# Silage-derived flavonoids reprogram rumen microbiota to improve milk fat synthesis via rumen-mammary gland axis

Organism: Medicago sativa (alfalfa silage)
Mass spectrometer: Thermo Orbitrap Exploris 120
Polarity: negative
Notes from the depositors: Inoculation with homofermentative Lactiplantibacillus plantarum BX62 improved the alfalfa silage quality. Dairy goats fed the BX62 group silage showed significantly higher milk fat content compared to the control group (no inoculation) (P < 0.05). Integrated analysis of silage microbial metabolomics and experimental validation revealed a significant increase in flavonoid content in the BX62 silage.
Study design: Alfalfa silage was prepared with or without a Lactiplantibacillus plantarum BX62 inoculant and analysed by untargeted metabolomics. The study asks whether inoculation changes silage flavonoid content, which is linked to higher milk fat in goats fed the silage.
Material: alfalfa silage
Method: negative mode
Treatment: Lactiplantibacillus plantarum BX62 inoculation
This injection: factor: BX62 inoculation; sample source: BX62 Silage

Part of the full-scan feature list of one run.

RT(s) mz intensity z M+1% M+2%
217 434.2215 4.2e6 2 47 -
217 632.2844 3.8e6 2 69 -
217 973.4994 3.6e6 - - -
217 869.4505 3.2e6 1 55 -
217 338.1720 2.6e6 2 45 -
217 778.2916 2.4e6 - - -
217 551.2395 2.2e6 2 72 -
217 443.2267 2.0e6 - - -
217 396.1956 1.8e6 - - -
217 579.2068 1.8e6 - - -
217 125.0602 1.6e6 - - -
217 942.4647 1.4e6 - - -
217 358.1758 1.4e6 - - -
217 445.2427 1.2e6 - - -
217 492.2262 1.1e6 - - -
217 171.1019 1.0e6 - - -
218 621.0778 5.8e6 - - -
218 664.2714 5.6e6 2 73 -
218 515.2295 4.7e6 2 57 -
218 273.1329 3.3e6 - - -
218 239.1279 2.8e6 - - -
218 376.1778 2.7e6 - - -
218 576.2372 2.7e6 - - -
218 335.1518 2.2e6 - - -
218 623.0764 2.1e6 - - -
218 677.3517 1.9e6 - - -
218 916.4611 1.6e6 2 104 -
218 314.1950 1.6e6 - - -
218 402.1647 1.5e6 - - -
218 259.1542 1.5e6 - - -
218 693.2371 1.3e6 - - -
218 286.2011 1.2e6 - - -
218 798.4338 1.1e6 - - -
218 448.2357 1.1e6 - - -
218 1051.4860 7.5e6 1 56 20
218 264.1231 6.9e6 1 19 -
218 231.1591 5.9e6 - - -
218 628.2609 5.7e6 2 71 -
218 211.0238 5.1e6 - - -
218 401.0861 4.7e6 1 29 -
218 651.1330 4.6e6 1 34 -
218 342.1541 3.6e6 - - -
218 799.2983 3.3e6 2 118 -
218 299.0905 2.7e6 - - -
218 368.9690 2.4e6 - - -
218 469.0755 2.2e6 - - -
218 711.2634 2.1e6 - - -
218 672.2686 2.1e6 2 85 -
218 584.2337 1.9e6 - - -
218 748.2811 1.8e6 - - -
218 620.2448 1.5e6 - - -
218 921.1848 1.5e6 - - -
218 534.1755 1.5e6 - - -
218 477.0810 1.4e6 - - -
218 1103.4852 1.3e6 - - -
218 473.2036 1.3e6 - - -
218 596.2568 1.2e6 - - -
218 335.1339 1.2e6 - - -
218 305.0209 8.1e6 1 16 30
218 726.2684 6.9e6 2 99 -
218 575.0729 6.0e6 - - -
218 399.2733 4.4e6 - - -
218 1067.4802 3.8e6 1 63 33
218 117.0345 3.7e6 - - -
218 675.2518 3.5e6 2 68 -
218 807.2941 3.1e6 2 76 -
218 577.0717 2.9e6 1 35 -
218 234.1126 2.7e6 - - -
218 371.2421 2.7e6 - - -
218 662.1249 2.5e6 2 69 -
218 756.2768 2.1e6 2 108 -
218 674.2629 1.9e6 - - -
218 987.4762 1.8e6 - - -
218 719.2604 1.6e6 2 87 -
218 616.2219 1.5e6 - - -
218 608.2245 1.4e6 - - -
218 385.1489 1.2e6 - - -
218 805.2318 1.2e6 - - -
218 597.2624 1.1e6 - - -
219 209.1174 5.8e6 - - -
219 785.1541 5.2e6 1 45 18
219 332.0383 5.1e6 1 20 -
219 405.2004 3.6e6 2 54 -
219 906.3096 2.7e6 2 88 -
219 971.4415 2.5e6 1 52 -
219 670.1226 2.5e6 - - -
219 334.1647 2.2e6 - - -
219 485.2187 2.0e6 - - -
219 117.0314 2.0e6 - - -
219 770.2754 1.6e6 2 65 -
219 617.0911 1.6e6 - - -
219 575.1280 1.6e6 - - -
219 443.1905 1.5e6 - - -
219 401.1016 1.5e6 - - -
219 937.1795 1.4e6 - - -
219 914.3074 1.4e6 2 111 -
219 548.2238 1.4e6 - - -
219 898.8154 1.2e6 - - -
219 550.1699 1.2e6 - - -
219 540.2268 1.1e6 - - -
219 289.0816 1.0e6 - - -
219 348.0344 6.3e6 1 17 -
219 779.2810 6.1e6 2 87 -
219 636.2579 5.1e6 2 70 -
219 321.0157 5.0e6 - - -
219 683.2495 4.4e6 2 78 -
219 343.0805 3.6e6 - - -
219 273.0393 3.4e6 - - -
219 682.2623 2.8e6 2 70 -
219 742.2632 2.7e6 2 97 -
219 611.2477 2.5e6 - - -
219 427.1261 2.2e6 - - -
219 71.2606 1.8e6 - - -
219 384.9640 1.4e6 - - -
219 448.0691 1.3e6 - - -
219 490.2789 1.2e6 - - -
219 221.0810 1.2e6 - - -
219 762.2777 1.1e6 - - -
219 669.1800 1.1e6 - - -
219 459.0915 1.1e6 - - -
219 391.0685 8.2e6 1 25 -
219 361.0912 4.8e6 - - -
219 555.7338 2.7e6 - - -
219 296.1280 2.5e6 - - -
219 392.1596 1.6e6 - - -
219 691.7514 1.6e6 - - -
219 853.1954 1.5e6 - - -
219 593.2367 1.1e6 - - -
219 635.2490 1.1e6 - - -
219 1097.4894 9.9e5 - - -
220 399.1644 8.0e6 1 22 -
220 690.2577 7.6e6 2 81 -
220 339.1432 3.8e6 1 20 -
220 587.0809 3.5e6 1 31 -
220 537.0805 3.0e6 - - -
220 545.2239 2.0e6 - - -
220 436.1495 1.8e6 - - -
220 323.0130 1.7e6 - - -
220 670.6245 1.7e6 - - -
220 809.4294 1.4e6 - - -
220 278.1383 1.4e6 - - -
220 343.1048 1.3e6 - - -
220 833.2814 1.2e6 - - -
220 1113.4866 1.1e6 - - -
220 354.1901 1.1e6 - - -
220 1001.4570 9.9e5 - - -
220 446.2199 7.3e6 1 22 -
220 415.0654 7.1e6 1 20 -
220 827.4403 6.3e6 1 53 -
220 404.2109 5.8e6 2 42 -
220 225.1122 5.5e6 - - -
220 553.0757 4.2e6 1 42 -
220 499.1802 4.0e6 1 30 -
220 725.1330 3.3e6 1 40 -
220 500.2238 2.1e6 2 58 -
220 530.2347 1.7e6 - - -
220 811.1705 1.1e6 - - -
220 762.7800 9.8e5 - - -
220 563.2295 6.3e6 2 69 -
220 555.2315 4.3e6 - - -
220 701.4087 1.8e6 - - -
220 181.1225 1.4e6 - - -
220 907.1697 1.4e6 - - -
221 422.2216 5.6e6 2 48 -
221 572.2635 5.1e6 2 52 -
221 387.1313 4.9e6 1 16 -
221 617.2797 4.6e6 2 63 -
221 214.1439 1.3e6 - - -
221 401.2522 1.1e6 - - -
221 257.1384 4.6e6 - - -
221 621.1225 4.4e6 1 37 -
221 327.1814 3.5e6 - - -
221 841.4194 3.2e6 1 37 -
221 371.0909 2.5e6 - - -
221 363.2375 1.5e6 - - -
221 311.0540 1.3e6 - - -
222 286.1642 1.9e6 - - -
222 463.2243 1.5e6 2 55 -
222 581.7910 1.2e6 - - -
222 501.1968 1.1e6 - - -
222 310.0576 6.5e6 2 31 -
222 927.4523 6.5e6 1 59 20
222 362.0628 4.8e6 2 50 -
222 347.0579 3.3e6 1 17 -
222 597.2694 2.2e6 - - -
222 471.0842 2.0e6 - - -
222 829.4532 1.9e6 1 43 -
222 416.2639 1.5e6 - - -
222 312.1741 1.3e6 - - -
222 213.1123 7.2e6 1 11 -
222 271.1539 6.2e6 - - -
222 613.2634 5.5e6 1 34 -
222 297.0755 4.2e6 1 18 -
222 356.2061 2.8e6 - - -
222 398.0734 2.5e6 2 44 -
222 330.1909 1.8e6 - - -
222 342.1987 1.7e6 - - -
222 467.2267 1.6e6 - - -
222 610.2895 1.6e6 2 59 -
222 493.1129 1.6e6 - - -
222 601.2630 1.5e6 2 89 -
222 359.1616 1.2e6 - - -
222 708.2863 1.1e6 2 70 -
222 386.1795 1.1e6 - - -
223 255.0652 7.4e6 1 15 -
223 257.1748 5.4e6 1 16 -
223 484.2297 5.3e6 2 53 -
223 500.2432 3.7e6 2 52 -
223 667.2583 3.3e6 1 29 -
223 281.0443 2.6e6 - - -
223 625.3571 2.6e6 1 39 -
223 651.4087 2.5e6 1 45 -
223 249.1485 2.3e6 - - -
223 287.1848 2.0e6 - - -
223 537.1017 1.8e6 - - -
223 313.0706 1.2e6 - - -
223 442.2191 1.2e6 - - -
223 803.4477 1.2e6 - - -
223 406.2064 1.1e6 - - -
223 559.1080 1.1e6 - - -
223 357.1437 1.0e6 - - -
223 439.2305 9.9e5 - - -
223 99.0083 9.9e5 - - -
223 339.1796 7.6e6 2 30 -
223 685.4141 6.8e6 - - -
223 197.1174 3.4e6 - - -
223 72.8275 3.3e6 - - -
223 271.0963 2.7e6 - - -
223 397.2031 2.3e6 - - -
223 409.2195 2.2e6 - - -
223 243.1590 2.2e6 - - -
223 657.2904 2.0e6 1 34 -
223 611.2311 1.3e6 - - -
223 795.9550 1.3e6 - - -
223 627.2787 1.3e6 - - -
223 458.2734 1.2e6 - - -
223 567.1735 1.2e6 - - -
223 486.0756 1.1e6 - - -
223 677.4222 5.3e6 1 44 -
223 377.0679 2.8e6 2 36 -
223 355.2478 2.0e6 - - -
223 386.2530 2.0e6 - - -
223 317.0299 1.4e6 - - -
223 72.9391 1.1e6 - - -
224 927.4965 3.0e6 1 64 -
224 428.2629 2.2e6 1 29 -
224 587.2689 1.9e6 2 71 -
224 273.1335 1.3e6 - - -
224 478.0924 1.2e6 2 61 -
224 663.2263 1.0e6 - - -
224 81.8051 9.8e5 - - -
224 471.5859 9.8e5 - - -
224 347.2425 7.1e6 1 19 -
224 669.4192 7.0e6 1 41 25
224 485.0742 6.3e6 - - -
224 427.1413 5.9e6 1 32 25
224 441.0844 4.3e6 1 23 -
224 686.4181 2.6e6 1 33 -
224 377.0894 2.4e6 - - -
224 876.4741 1.9e6 2 83 -
224 595.2857 1.7e6 2 58 -
224 271.1899 1.5e6 - - -
224 617.3076 1.3e6 - - -
224 430.2796 1.1e6 - - -
224 379.1868 1.0e6 - - -
224 580.2779 9.8e5 - - -
224 344.1691 9.8e5 - - -
225 267.0652 5.9e6 1 24 -
225 259.1537 1.6e6 - - -
225 681.1438 1.5e6 - - -
225 285.1696 1.3e6 - - -
225 159.1019 1.2e6 - - -
225 441.2105 1.2e6 - - -
225 877.4774 1.1e6 - - -
225 591.1117 1.0e6 - - -
225 667.2220 5.2e6 1 35 13
225 432.0741 4.6e6 1 21 -
225 287.0549 3.3e6 - - -
225 653.4249 2.7e6 1 46 -
225 388.0848 2.5e6 1 24 -
225 333.1067 2.0e6 2 38 -
225 295.0523 1.8e6 - - -
225 299.0905 1.6e6 - - -
225 459.2584 1.5e6 - - -
225 340.2108 1.4e6 - - -
225 437.2423 1.2e6 - - -
225 326.0669 1.1e6 - - -
225 672.2762 1.0e6 - - -
225 609.2826 1.0e6 2 88 -
225 390.1909 3.9e6 - - -
225 492.2454 2.8e6 2 52 -
225 412.2686 2.6e6 - - -
225 481.2326 2.0e6 1 39 -
225 573.2900 1.1e6 - - -
225 529.2789 1.1e6 - - -
225 935.4739 1.0e6 2 93 -
225 1008.5040 9.9e5 2 134 -
226 295.1539 3.9e6 - - -
226 242.1750 2.9e6 - - -
226 993.4795 2.9e6 1 63 47
226 249.1118 2.2e6 - - -
226 383.0682 1.9e6 2 52 -
226 958.0036 1.6e6 - - -
226 331.2373 1.4e6 - - -
226 428.0831 9.8e5 - - -
226 941.4707 5.0e6 - - -
226 949.4868 3.0e6 2 87 -
226 681.4195 2.9e6 1 48 -
226 265.1434 1.8e6 - - -
226 398.7133 1.6e6 - - -
226 307.0443 1.5e6 - - -
226 651.1323 1.4e6 - - -
226 365.1596 1.3e6 - - -
226 269.1381 1.3e6 - - -
226 205.1225 4.0e6 - - -
226 255.1590 3.0e6 - - -
226 269.1745 2.5e6 - - -
226 112.9873 2.1e6 - - -
226 281.1385 1.6e6 - - -
226 657.3764 9.9e5 - - -
227 393.2405 3.9e6 1 42 36
227 434.0897 3.7e6 1 27 -
227 956.9788 3.5e6 - - -
227 1015.5002 3.4e6 2 71 -
227 314.1957 2.9e6 - - -
227 420.2586 2.6e6 - - -
227 415.0806 2.4e6 1 27 -
227 649.3933 2.4e6 1 45 -
227 373.0919 1.9e6 - - -
227 390.1002 1.9e6 - - -
227 507.2504 7.8e6 2 66 -
227 942.4686 3.2e6 2 61 -
227 357.2633 2.8e6 - - -
227 444.2592 2.1e6 - - -
227 283.0599 1.4e6 - - -
227 1059.4963 1.3e6 - - -
227 376.1414 1.3e6 - - -
227 411.2015 1.2e6 - - -
227 361.1634 1.2e6 - - -
227 441.1202 1.1e6 - - -
227 332.1522 1.1e6 - - -
227 445.2789 1.0e6 - - -
227 107.9441 1.0e6 - - -
227 317.1129 1.0e6 - - -
227 311.0547 4.7e6 1 17 -
227 398.2109 4.0e6 - - -
227 448.2352 2.1e6 - - -
227 1007.4546 1.9e6 1 52 49
227 431.2638 1.5e6 - - -
227 974.4925 1.5e6 - - -
227 948.4821 1.4e6 2 91 -
227 163.0401 1.3e6 - - -
227 397.7051 1.3e6 - - -
227 351.1330 1.1e6 - - -
227 388.1964 1.0e6 - - -
227 927.9588 1.0e6 - - -
228 415.1626 4.7e6 1 19 -
228 795.4119 3.4e6 1 46 -
228 209.1174 2.3e6 - - -
228 273.1695 2.0e6 - - -
228 883.4493 1.8e6 2 94 -
228 555.3522 1.6e6 - - -
228 579.2717 1.5e6 - - -
228 933.4377 1.1e6 2 72 -
228 463.5884 1.0e6 - - -
228 956.4872 5.7e6 - - -
228 963.4853 4.1e6 2 101 -
228 426.2842 3.3e6 1 26 -
228 112.9875 2.9e6 - - -
228 361.1771 2.6e6 1 24 42
228 795.9348 2.3e6 - - -
228 165.1277 1.6e6 - - -
229 695.4350 2.1e6 1 54 -
229 475.1230 1.9e6 - - -
229 348.1797 1.6e6 - - -
229 323.0792 1.1e6 - - -
229 898.4534 5.4e6 2 99 -
229 283.1541 5.1e6 1 14 -
229 947.6066 2.6e6 1 55 -
229 290.1421 2.2e6 - - -
229 281.1747 1.7e6 - - -
229 655.3606 1.6e6 1 37 -
229 599.0810 1.3e6 - - -
229 683.3978 1.2e6 1 54 -
229 173.1176 1.1e6 - - -
229 913.4400 2.1e6 - - -
229 890.4570 2.1e6 2 106 -
229 389.1227 2.0e6 - - -
229 843.4348 1.9e6 - - -
229 405.0840 1.6e6 - - -
229 677.3519 1.6e6 1 42 -
229 991.4635 1.0e6 - - -
229 572.3784 9.8e5 - - -
230 649.2123 3.9e6 1 37 -
230 825.9265 3.1e6 1 21 -
230 259.1903 1.7e6 - - -
230 503.3364 1.2e6 - - -
230 722.4043 1.2e6 2 92 -
230 317.1954 2.3e6 - - -
230 179.1069 1.9e6 - - -
